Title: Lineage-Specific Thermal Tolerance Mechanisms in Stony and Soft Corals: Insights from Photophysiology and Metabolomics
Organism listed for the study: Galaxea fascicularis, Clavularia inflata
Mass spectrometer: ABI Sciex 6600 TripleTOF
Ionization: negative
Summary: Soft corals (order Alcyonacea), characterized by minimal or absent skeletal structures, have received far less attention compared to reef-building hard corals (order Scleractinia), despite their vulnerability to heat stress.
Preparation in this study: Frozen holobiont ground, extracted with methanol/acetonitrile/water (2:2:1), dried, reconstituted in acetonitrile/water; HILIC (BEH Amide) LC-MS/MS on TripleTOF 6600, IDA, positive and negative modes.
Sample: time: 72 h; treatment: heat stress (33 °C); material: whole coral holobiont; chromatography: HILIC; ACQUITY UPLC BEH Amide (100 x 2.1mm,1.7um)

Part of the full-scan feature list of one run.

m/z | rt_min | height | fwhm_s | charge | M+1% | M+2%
387.109 | 5.35 | 1.0e6 | 5 | - | - | -
327.087 | 5.35 | 9.7e5 | 5 | - | - | -
469.114 | 5.35 | 7.9e5 | 5 | - | - | -
169.062 | 5.35 | 7.8e5 | 13 | - | - | -
164.035 | 5.35 | 7.4e5 | 43 | - | - | -
145.064 | 5.35 | 7.4e5 | 5 | - | - | -
103.004 | 5.35 | 6.6e5 | 16 | - | - | -
514.183 | 5.35 | 5.3e5 | 3 | - | - | -
126.056 | 5.35 | 5.3e5 | 8 | - | - | -
244.992 | 5.35 | 5.1e5 | 7 | - | - | -
313.115 | 5.36 | 2.5e6 | 4 | - | - | -
316.089 | 5.36 | 1.3e6 | 5 | - | - | -
174.041 | 5.36 | 1.3e6 | 8 | - | - | -
242.044 | 5.36 | 1.2e6 | 3 | - | - | -
477.173 | 5.36 | 9.7e5 | 3 | - | - | -
296.099 | 5.36 | 9.6e5 | 4 | - | - | -
500.133 | 5.36 | 9.6e5 | 6 | 1 | 45 | 56
393.114 | 5.36 | 5.7e5 | 6 | - | - | -
166.984 | 5.36 | 5.6e5 | 20 | - | - | -
308.060 | 5.37 | 9.1e5 | 14 | - | - | -
353.018 | 5.37 | 5.9e5 | 4 | - | - | -
185.047 | 5.37 | 5.2e5 | 27 | - | - | -
82.041 | 5.38 | 4.3e6 | 31 | - | - | -
243.008 | 5.38 | 1.2e6 | 4 | - | - | -
415.095 | 5.38 | 8.7e5 | 7 | - | - | -
124.040 | 5.38 | 8.0e5 | 25 | - | - | -
475.104 | 5.38 | 6.9e5 | 11 | - | - | -
154.018 | 5.39 | 1.3e6 | 3 | - | - | -
390.063 | 5.40 | 7.0e5 | 13 | - | - | -
138.042 | 5.41 | 9.9e6 | 2 | 1 | 4 | -
175.025 | 5.41 | 3.6e6 | 8 | 1 | 8 | -
80.917 | 5.41 | 8.6e5 | 4 | - | - | -
298.060 | 5.42 | 5.9e6 | 3 | - | - | -
359.968 | 5.42 | 1.2e6 | 3 | - | - | -
78.919 | 5.42 | 7.4e5 | 5 | - | - | -
164.022 | 5.42 | 7.2e5 | 3 | - | - | -
286.093 | 5.44 | 1.4e6 | 3 | - | - | -
384.046 | 5.45 | 1.4e6 | 17 | 1 | 28 | -
368.069 | 5.45 | 1.3e6 | 17 | - | - | -
185.083 | 5.45 | 7.0e5 | 6 | - | - | -
141.092 | 5.45 | 5.4e5 | 3 | - | - | -
154.947 | 5.47 | 7.7e5 | 13 | - | - | -
187.098 | 5.48 | 9.4e6 | 3 | 1 | 11 | -
125.097 | 5.48 | 6.4e5 | 3 | - | - | -
369.070 | 5.48 | 5.3e5 | 17 | - | - | -
188.057 | 5.48 | 5.0e5 | 7 | - | - | -
122.036 | 5.49 | 1.7e6 | 15 | - | - | -
101.024 | 5.50 | 2.0e6 | 10 | - | - | -
248.971 | 5.50 | 8.4e5 | 3 | - | - | -
253.019 | 5.50 | 6.1e5 | 5 | - | - | -
137.987 | 5.51 | 1.3e6 | 3 | - | - | -
240.019 | 5.51 | 8.7e5 | 3 | - | - | -
259.013 | 5.52 | 9.9e5 | 3 | - | - | -
359.015 | 5.54 | 1.9e6 | 12 | - | - | -
343.037 | 5.54 | 1.1e6 | 10 | 1 | 30 | 26
374.992 | 5.54 | 9.1e5 | 11 | - | - | -
116.929 | 5.55 | 7.4e6 | 17 | - | - | -
194.906 | 5.55 | 6.9e6 | 5 | - | - | -
195.906 | 5.55 | 1.1e6 | 5 | - | - | -
245.043 | 5.56 | 5.6e6 | 3 | - | - | -
172.958 | 5.56 | 1.4e6 | 13 | - | - | -
377.086 | 5.56 | 7.7e5 | 3 | - | - | -
404.105 | 5.56 | 7.6e5 | 3 | - | - | -
341.109 | 5.57 | 4.1e6 | 4 | 1 | 13 | -
213.017 | 5.58 | 5.5e5 | 5 | - | - | -
228.099 | 5.58 | 5.1e5 | 3 | - | - | -
301.141 | 5.59 | 3.5e6 | 3 | 1 | 17 | -
211.082 | 5.59 | 9.9e5 | 5 | - | - | -
145.014 | 5.61 | 9.7e6 | 4 | 1 | 5 | -
73.029 | 5.61 | 7.9e5 | 9 | - | - | -
494.957 | 5.61 | 6.8e5 | 16 | - | - | -
99.009 | 5.62 | 1.3e6 | 10 | - | - | -
157.062 | 5.64 | 5.9e5 | 6 | - | - | -
99.020 | 5.65 | 8.6e6 | 9 | - | - | -
685.160 | 5.65 | 7.9e5 | 3 | - | - | -
79.030 | 5.66 | 5.6e6 | 26 | - | - | -
180.064 | 5.66 | 2.0e6 | 3 | - | - | -
726.747 | 5.66 | 8.2e5 | 7 | - | - | -
165.019 | 5.67 | 4.8e6 | 4 | 1 | 8 | -
644.801 | 5.67 | 1.1e6 | 9 | - | - | -
530.793 | 5.67 | 8.0e5 | 7 | - | - | -
292.828 | 5.67 | 7.2e5 | 6 | - | - | -
158.970 | 5.67 | 7.1e5 | 8 | - | - | -
646.799 | 5.67 | 5.8e5 | 8 | - | - | -
434.814 | 5.67 | 5.2e5 | 6 | - | - | -
236.861 | 5.68 | 8.3e6 | 6 | 1 | 3 | 21
294.903 | 5.68 | 3.6e6 | 6 | 1 | 6 | 24
334.838 | 5.68 | 3.4e6 | 6 | - | - | -
392.880 | 5.68 | 3.2e6 | 8 | 1 | 7 | 28
252.893 | 5.68 | 2.7e6 | 6 | - | - | -
490.857 | 5.68 | 1.8e6 | 8 | 1 | 11 | 34
121.030 | 5.68 | 1.6e6 | 4 | - | - | -
114.980 | 5.68 | 1.5e6 | 7 | - | - | -
448.847 | 5.68 | 1.5e6 | 7 | - | - | -
546.824 | 5.68 | 1.2e6 | 9 | - | - | -
432.815 | 5.68 | 1.1e6 | 8 | - | - | -
628.769 | 5.68 | 8.0e5 | 7 | - | - | -
548.822 | 5.68 | 5.9e5 | 8 | - | - | -
728.745 | 5.68 | 5.8e5 | 8 | - | - | -
766.682 | 5.68 | 5.4e5 | 7 | - | - | -
174.077 | 5.68 | 5.2e5 | 4 | - | - | -
630.767 | 5.68 | 5.0e5 | 6 | - | - | -
408.911 | 5.68 | 5.0e5 | 7 | - | - | -
350.869 | 5.69 | 3.0e6 | 7 | 1 | 6 | 25
686.811 | 5.69 | 1.1e6 | 8 | 1 | 19 | 48
336.836 | 5.69 | 8.6e5 | 7 | - | - | -
137.996 | 5.69 | 6.5e5 | 7 | - | - | -
254.891 | 5.69 | 6.0e5 | 7 | - | - | -
684.736 | 5.69 | 5.7e5 | 7 | - | - | -
450.845 | 5.69 | 5.0e5 | 7 | - | - | -
588.834 | 5.70 | 1.7e6 | 9 | 1 | 14 | 43
742.778 | 5.70 | 6.1e5 | 7 | - | - | -
159.030 | 5.72 | 2.4e6 | 15 | - | - | -
88.040 | 5.72 | 1.1e6 | 11 | - | - | -
209.058 | 5.73 | 6.0e5 | 205 | - | - | -
138.971 | 5.76 | 2.5e6 | 3 | - | - | -
198.992 | 5.76 | 2.0e6 | 3 | - | - | -
122.036 | 5.78 | 1.6e6 | 23 | - | - | -
278.929 | 5.78 | 5.8e5 | 17 | - | - | -
94.981 | 5.79 | 1.0e6 | 15 | - | - | -
396.980 | 5.79 | 5.0e5 | 17 | - | - | -
202.120 | 5.80 | 1.2e6 | 9 | - | - | -
295.067 | 5.80 | 6.2e5 | 7 | - | - | -
187.109 | 5.80 | 5.3e5 | 5 | - | - | -
135.030 | 5.81 | 5.7e6 | 7 | 1 | 5 | -
193.035 | 5.81 | 3.2e6 | 7 | 1 | 8 | -
130.051 | 5.81 | 3.2e6 | 7 | 1 | 7 | -
165.041 | 5.81 | 1.5e6 | 8 | - | - | -
163.025 | 5.81 | 1.0e6 | 9 | - | - | -
243.018 | 5.81 | 7.2e5 | 4 | - | - | -
181.072 | 5.81 | 6.5e5 | 7 | - | - | -
103.004 | 5.81 | 5.2e5 | 19 | - | - | -
152.986 | 5.81 | 5.1e5 | 3 | - | - | -
248.077 | 5.82 | 3.3e6 | 3 | - | - | -
157.062 | 5.82 | 2.2e6 | 5 | - | - | -
195.051 | 5.82 | 1.1e6 | 8 | - | - | -
220.119 | 5.82 | 1.1e6 | 4 | - | - | -
179.056 | 5.82 | 7.4e5 | 7 | - | - | -
146.082 | 5.83 | 1.5e6 | 4 | - | - | -
207.051 | 5.83 | 5.8e5 | 20 | - | - | -
87.020 | 5.84 | 5.1e6 | 76 | - | - | -
201.124 | 5.84 | 1.2e6 | 3 | - | - | -
91.030 | 5.86 | 8.6e6 | 41 | - | - | -
75.009 | 5.86 | 4.5e6 | 15 | - | - | -
158.046 | 5.86 | 3.8e6 | 5 | 1 | 8 | -
285.028 | 5.86 | 9.8e5 | 7 | - | - | -
191.056 | 5.86 | 9.1e5 | 11 | - | - | -
212.068 | 5.86 | 5.7e5 | 8 | - | - | -
93.009 | 5.87 | 4.7e6 | 46 | 1 | 7 | -
101.024 | 5.87 | 2.7e6 | 6 | - | - | -
167.083 | 5.88 | 1.0e6 | 4 | - | - | -
399.044 | 5.88 | 8.0e5 | 3 | - | - | -
99.020 | 5.89 | 9.1e6 | 11 | - | - | -
91.030 | 5.89 | 8.8e6 | 21 | - | - | -
79.030 | 5.89 | 6.0e6 | 25 | - | - | -
149.072 | 5.89 | 5.8e6 | 4 | 1 | 8 | -
145.014 | 5.89 | 3.7e6 | 6 | 1 | 5 | 5
90.010 | 5.89 | 3.4e6 | 65 | - | - | -
89.015 | 5.89 | 2.9e6 | 79 | 1 | 8 | -
325.089 | 5.89 | 1.9e6 | 5 | 1 | 26 | 19
225.088 | 5.89 | 1.4e6 | 5 | - | - | -
509.188 | 5.89 | 1.2e6 | 3 | - | - | -
525.161 | 5.89 | 1.1e6 | 3 | - | - | -
225.007 | 5.89 | 9.0e5 | 4 | - | - | -
341.077 | 5.89 | 7.0e5 | 4 | - | - | -
599.117 | 5.89 | 6.8e5 | 3 | - | - | -
341.065 | 5.89 | 6.3e5 | 5 | - | - | -
82.041 | 5.90 | 4.7e6 | 17 | - | - | -
325.102 | 5.90 | 1.9e6 | 5 | - | - | -
119.036 | 5.90 | 1.4e6 | 183 | - | - | -
423.066 | 5.90 | 6.8e5 | 5 | - | - | -
407.092 | 5.90 | 6.0e5 | 5 | - | - | -
133.014 | 5.91 | 2.1e6 | 3 | - | - | -
117.021 | 5.91 | 1.4e6 | 28 | - | - | -
115.004 | 5.91 | 6.1e5 | 5 | - | - | -
269.114 | 5.92 | 8.5e5 | 4 | - | - | -
339.093 | 5.93 | 6.0e5 | 5 | - | - | -
187.025 | 5.93 | 5.6e5 | 7 | - | - | -
193.072 | 5.94 | 5.1e6 | 4 | 1 | 7 | -
175.061 | 5.94 | 1.3e6 | 5 | - | - | -
125.024 | 5.94 | 6.6e5 | 4 | - | - | -
374.992 | 5.95 | 7.0e5 | 9 | - | - | -
205.035 | 5.95 | 6.8e5 | 3 | - | - | -
161.046 | 5.97 | 2.4e6 | 5 | - | - | -
99.020 | 5.99 | 8.8e6 | 7 | - | - | -
343.037 | 5.99 | 1.0e6 | 9 | 1 | 38 | -
178.087 | 5.99 | 5.8e5 | 5 | - | - | -
404.105 | 6.00 | 2.6e6 | 3 | 1 | 14 | -
377.086 | 6.00 | 1.2e6 | 4 | - | - | -
166.984 | 6.00 | 5.1e5 | 15 | - | - | -
205.000 | 6.01 | 1.8e6 | 17 | 1 | 9 | -
259.094 | 6.01 | 9.1e5 | 3 | - | - | -
236.990 | 6.02 | 9.6e5 | 13 | - | - | -
503.162 | 6.02 | 7.0e5 | 3 | - | - | -
359.015 | 6.03 | 1.7e6 | 10 | - | - | -
192.911 | 6.03 | 7.2e5 | 9 | - | - | -
195.906 | 6.04 | 2.3e6 | 7 | 1 | 8 | -
117.929 | 6.04 | 1.3e6 | 10 | - | - | -
272.883 | 6.04 | 7.9e5 | 6 | - | - | -
196.904 | 6.04 | 7.4e5 | 7 | - | - | -
114.934 | 6.04 | 6.2e5 | 9 | - | - | -
176.093 | 6.05 | 6.5e5 | 16 | - | - | -
90.010 | 6.07 | 2.1e6 | 27 | - | - | -
145.014 | 6.08 | 8.4e6 | 3 | - | - | -
99.020 | 6.08 | 8.4e6 | 6 | - | - | -
101.024 | 6.08 | 5.3e6 | 3 | - | - | -
87.009 | 6.08 | 3.9e6 | 4 | - | - | -
164.039 | 6.08 | 5.1e5 | 3 | - | - | -
282.096 | 6.09 | 2.7e6 | 3 | - | - | -
172.098 | 6.09 | 9.1e5 | 3 | - | - | -
156.103 | 6.09 | 8.8e5 | 3 | - | - | -
99.007 | 6.10 | 8.5e6 | 3 | - | - | -
75.009 | 6.10 | 4.4e6 | 9 | - | - | -
299.006 | 6.11 | 1.2e6 | 50 | - | - | -
199.022 | 6.12 | 4.7e6 | 4 | - | - | -
270.942 | 6.12 | 9.6e5 | 4 | - | - | -
281.026 | 6.13 | 1.8e6 | 3 | - | - | -
365.031 | 6.13 | 1.5e6 | 15 | - | - | -
363.028 | 6.13 | 1.1e6 | 3 | - | - | -
445.032 | 6.13 | 1.0e6 | 3 | - | - | -
635.003 | 6.13 | 9.5e5 | 10 | - | - | -
552.999 | 6.13 | 9.1e5 | 13 | - | - | -
303.007 | 6.13 | 8.0e5 | 3 | - | - | -
100.986 | 6.13 | 7.1e5 | 4 | - | - | -
451.984 | 6.14 | 1.4e6 | 9 | - | - | -
695.895 | 6.14 | 1.4e6 | 8 | - | - | -
264.016 | 6.14 | 1.2e6 | 2 | - | - | -
748.877 | 6.14 | 1.1e6 | 9 | - | - | -
634.897 | 6.14 | 1.0e6 | 6 | - | - | -
834.845 | 6.14 | 9.7e5 | 3 | - | - | -
540.913 | 6.14 | 9.2e5 | 3 | - | - | -
529.038 | 6.14 | 9.0e5 | 9 | - | - | -
331.000 | 6.14 | 8.6e5 | 8 | - | - | -
381.009 | 6.14 | 8.6e5 | 16 | - | - | -
434.949 | 6.15 | 4.3e6 | 9 | - | - | -
916.847 | 6.15 | 2.4e6 | 7 | - | - | -
801.859 | 6.15 | 1.1e6 | 7 | - | - | -
182.013 | 6.15 | 1.0e6 | 8 | - | - | -
717.006 | 6.15 | 1.0e6 | 6 | - | - | -
651.937 | 6.16 | 5.6e6 | 6 | 1 | 20 | -
671.934 | 6.16 | 4.6e6 | 6 | - | - | -
663.917 | 6.16 | 2.9e6 | 7 | - | - | -
610.936 | 6.16 | 2.6e6 | 7 | 2 | 42 | -
716.900 | 6.16 | 2.4e6 | 7 | - | - | -
787.423 | 6.16 | 2.4e6 | 5 | - | - | -
1022.811 | 6.16 | 2.2e6 | 5 | - | - | -
789.877 | 6.16 | 2.1e6 | 7 | - | - | -
1097.893 | 6.16 | 2.1e6 | 4 | - | - | -
370.011 | 6.16 | 2.1e6 | 6 | - | - | -
396.972 | 6.16 | 2.1e6 | 7 | - | - | -
599.457 | 6.16 | 1.8e6 | 5 | 2 | 104 | -
932.878 | 6.16 | 1.7e6 | 7 | - | - | -
1014.882 | 6.16 | 1.6e6 | 7 | - | - | -
1121.856 | 6.16 | 1.6e6 | 5 | - | - | -
875.846 | 6.16 | 1.4e6 | 7 | - | - | -
1018.847 | 6.16 | 1.2e6 | 5 | - | - | -
587.476 | 6.16 | 1.2e6 | 4 | - | - | -
1130.966 | 6.16 | 1.1e6 | 6 | - | - | -
872.386 | 6.16 | 9.6e5 | 8 | - | - | -
1128.777 | 6.16 | 8.3e5 | 7 | - | - | -
721.958 | 6.18 | 9.7e6 | 5 | 1 | 18 | -
860.995 | 6.18 | 8.5e6 | 5 | 1 | 23 | -
700.954 | 6.18 | 7.7e6 | 5 | 1 | 11 | -
827.923 | 6.18 | 7.7e6 | 5 | 1 | 24 | -
627.976 | 6.18 | 7.3e6 | 5 | - | - | -
1056.892 | 6.18 | 6.3e6 | 5 | 1 | 22 | -
847.920 | 6.18 | 6.2e6 | 4 | - | - | -
127.997 | 6.18 | 4.4e6 | 8 | - | - | -
962.909 | 6.18 | 4.1e6 | 4 | 1 | 37 | -
373.010 | 6.18 | 4.0e6 | 7 | - | - | -
933.887 | 6.18 | 3.9e6 | 5 | 1 | 23 | -
1080.854 | 6.18 | 3.8e6 | 4 | 1 | 29 | -
1027.871 | 6.18 | 3.7e6 | 3 | - | - | -
900.904 | 6.18 | 3.6e6 | 5 | - | - | -
859.901 | 6.18 | 3.6e6 | 5 | - | - | -
1003.910 | 6.18 | 3.6e6 | 3 | - | - | -
810.883 | 6.18 | 3.5e6 | 7 | 1 | 29 | -
876.941 | 6.18 | 3.4e6 | 5 | - | - | -
681.460 | 6.18 | 3.3e6 | 5 | 2 | 111 | -
291.007 | 6.18 | 3.3e6 | 7 | - | - | -
982.907 | 6.18 | 3.1e6 | 3 | - | - | -
816.445 | 6.18 | 2.9e6 | 5 | - | - | -
154.947 | 6.18 | 2.9e6 | 5 | - | - | -
795.440 | 6.18 | 2.8e6 | 4 | - | - | -
998.850 | 6.18 | 2.8e6 | 7 | - | - | -
941.904 | 6.18 | 2.8e6 | 5 | 2 | 74 | -
1138.895 | 6.18 | 2.5e6 | 5 | - | - | -
1109.874 | 6.18 | 2.5e6 | 3 | - | - | -
863.865 | 6.18 | 2.4e6 | 6 | - | - | -
970.924 | 6.18 | 2.2e6 | 4 | - | - | -
713.437 | 6.18 | 2.2e6 | 4 | - | - | -
799.404 | 6.18 | 2.1e6 | 4 | 2 | 54 | -
751.481 | 6.18 | 2.1e6 | 5 | - | - | -
848.423 | 6.18 | 2.1e6 | 5 | - | - | -
951.431 | 6.18 | 2.1e6 | 3 | 2 | 114 | -
840.405 | 6.18 | 2.1e6 | 5 | 2 | 55 | -
857.447 | 6.18 | 2.0e6 | 5 | 2 | 53 | -
1154.926 | 6.18 | 2.0e6 | 5 | - | - | -
922.409 | 6.18 | 2.0e6 | 4 | - | - | -
924.865 | 6.18 | 1.8e6 | 6 | - | - | -
1145.818 | 6.18 | 1.8e6 | 5 | - | - | -
901.405 | 6.18 | 1.8e6 | 5 | - | - | -
1059.849 | 6.18 | 1.7e6 | 4 | - | - | -
1006.864 | 6.18 | 1.6e6 | 6 | - | - | -
1196.936 | 6.18 | 1.6e6 | 3 | - | - | -
660.455 | 6.18 | 1.6e6 | 7 | - | - | -
822.864 | 6.18 | 1.6e6 | 7 | - | - | -
1051.833 | 6.18 | 1.6e6 | 5 | - | - | -
1100.850 | 6.18 | 1.6e6 | 4 | - | - | -
832.983 | 6.18 | 1.5e6 | 3 | - | - | -
672.436 | 6.18 | 1.4e6 | 5 | - | - | -
705.421 | 6.18 | 1.3e6 | 9 | 2 | 109 | -
569.934 | 6.18 | 1.3e6 | 6 | - | - | -
179.056 | 6.18 | 1.3e6 | 3 | - | - | -
758.403 | 6.18 | 1.3e6 | 5 | 2 | 54 | -
1141.851 | 6.18 | 1.1e6 | 5 | - | - | -
1096.886 | 6.18 | 1.1e6 | 6 | - | - | -
1057.395 | 6.18 | 1.1e6 | 7 | 2 | 130 | -
831.383 | 6.18 | 1.1e6 | 4 | - | - | -
1172.977 | 6.18 | 1.1e6 | 4 | - | - | -
70.338 | 6.18 | 1.0e6 | 3 | - | - | -
1030.825 | 6.18 | 9.5e5 | 7 | - | - | -
1150.875 | 6.18 | 8.7e5 | 3 | - | - | -
806.987 | 6.18 | 8.4e5 | 5 | - | - | -
557.978 | 6.18 | 8.4e5 | 7 | - | - | -
185.018 | 6.18 | 8.0e5 | 5 | - | - | -
925.366 | 6.18 | 6.6e5 | 5 | - | - | -
639.956 | 6.19 | 1.1e7 | 5 | 1 | 12 | -
733.940 | 6.19 | 1.1e7 | 5 | 1 | 19 | -
786.922 | 6.19 | 1.1e7 | 6 | 1 | 21 | -
692.939 | 6.19 | 1.0e7 | 5 | 1 | 13 | -
774.941 | 6.19 | 1.0e7 | 4 | 1 | 17 | -
815.943 | 6.19 | 8.9e6 | 4 | - | - | -
1008.969 | 6.19 | 8.6e6 | 5 | 1 | 27 | -
668.978 | 6.19 | 8.6e6 | 5 | - | - | -
884.956 | 6.19 | 8.1e6 | 6 | 1 | 53 | 18
709.979 | 6.19 | 7.9e6 | 4 | - | - | -
741.956 | 6.19 | 7.8e6 | 5 | - | - | -
802.953 | 6.19 | 7.7e6 | 6 | - | - | -
856.945 | 6.19 | 7.6e6 | 3 | 1 | 14 | -
1032.931 | 6.19 | 7.5e6 | 5 | 1 | 20 | -
715.039 | 6.19 | 7.2e6 | 4 | 1 | 15 | -
659.953 | 6.19 | 7.2e6 | 5 | - | - | -
892.887 | 6.19 | 6.6e6 | 5 | 1 | 21 | -
720.950 | 6.19 | 6.6e6 | 7 | - | - | -
753.937 | 6.19 | 6.5e6 | 5 | 2 | 50 | -
647.973 | 6.19 | 6.5e6 | 5 | - | - | -
966.959 | 6.19 | 6.4e6 | 5 | 1 | 32 | -
803.960 | 6.19 | 6.4e6 | 5 | 1 | 28 | -
794.938 | 6.19 | 6.4e6 | 5 | - | - | -
712.935 | 6.19 | 6.3e6 | 5 | - | - | -
688.974 | 6.19 | 6.2e6 | 4 | - | - | -
897.946 | 6.19 | 6.1e6 | 3 | - | - | -
835.940 | 6.19 | 6.1e6 | 3 | - | - | -
745.920 | 6.19 | 5.9e6 | 5 | 1 | 16 | -
750.980 | 6.19 | 5.6e6 | 4 | - | - | -
909.926 | 6.19 | 5.6e6 | 4 | 1 | 22 | -
974.889 | 6.19 | 5.6e6 | 5 | 1 | 27 | -
806.918 | 6.19 | 5.6e6 | 5 | - | - | -
586.975 | 6.19 | 5.5e6 | 4 | - | - | -
798.903 | 6.19 | 5.5e6 | 5 | 1 | 21 | -
839.904 | 6.19 | 5.2e6 | 5 | 1 | 21 | -
888.922 | 6.19 | 5.2e6 | 3 | - | - | -
782.957 | 6.19 | 5.2e6 | 5 | - | - | -
765.917 | 6.19 | 5.1e6 | 5 | - | - | -
921.907 | 6.19 | 4.9e6 | 3 | 1 | 18 | -
990.920 | 6.19 | 4.5e6 | 6 | 1 | 72 | -
1114.934 | 6.19 | 4.5e6 | 5 | 1 | 27 | -
985.008 | 6.19 | 4.3e6 | 5 | - | - | -
1090.973 | 6.19 | 4.2e6 | 5 | 1 | 25 | -
618.951 | 6.19 | 4.1e6 | 6 | - | - | -
606.971 | 6.19 | 4.1e6 | 5 | - | - | -
693.441 | 6.19 | 4.0e6 | 4 | - | - | -
908.917 | 6.19 | 3.9e6 | 6 | - | - | -
172.958 | 6.19 | 3.9e6 | 5 | - | - | -
734.442 | 6.19 | 3.7e6 | 5 | 2 | 53 | -
1072.924 | 6.19 | 3.7e6 | 5 | 1 | 42 | -
722.461 | 6.19 | 3.7e6 | 3 | 2 | 48 | -
640.459 | 6.19 | 3.5e6 | 4 | - | - | -
791.983 | 6.19 | 3.5e6 | 3 | 2 | 52 | -
763.462 | 6.19 | 3.5e6 | 4 | 2 | 120 | -
1015.889 | 6.19 | 3.4e6 | 5 | 1 | 26 | -
669.479 | 6.19 | 3.4e6 | 3 | - | - | -
775.443 | 6.19 | 3.3e6 | 4 | 2 | 53 | -
729.976 | 6.19 | 3.3e6 | 5 | - | - | -
938.948 | 6.19 | 3.2e6 | 3 | - | - | -
823.959 | 6.19 | 3.2e6 | 3 | - | - | -
986.870 | 6.19 | 3.2e6 | 4 | 2 | 62 | -
904.867 | 6.19 | 3.1e6 | 4 | - | - | -
929.923 | 6.19 | 3.1e6 | 5 | - | - | -
1048.961 | 6.19 | 3.1e6 | 5 | - | - | -
1039.851 | 6.19 | 3.1e6 | 5 | - | - | -
836.442 | 6.19 | 3.0e6 | 3 | - | - | -
826.915 | 6.19 | 3.0e6 | 7 | - | - | -
945.869 | 6.19 | 3.0e6 | 5 | - | - | -
953.884 | 6.19 | 3.0e6 | 5 | - | - | -
869.427 | 6.19 | 2.8e6 | 5 | 2 | 91 | -
910.428 | 6.19 | 2.7e6 | 3 | - | - | -
1035.886 | 6.19 | 2.7e6 | 3 | - | - | -
871.882 | 6.19 | 2.6e6 | 5 | - | - | -
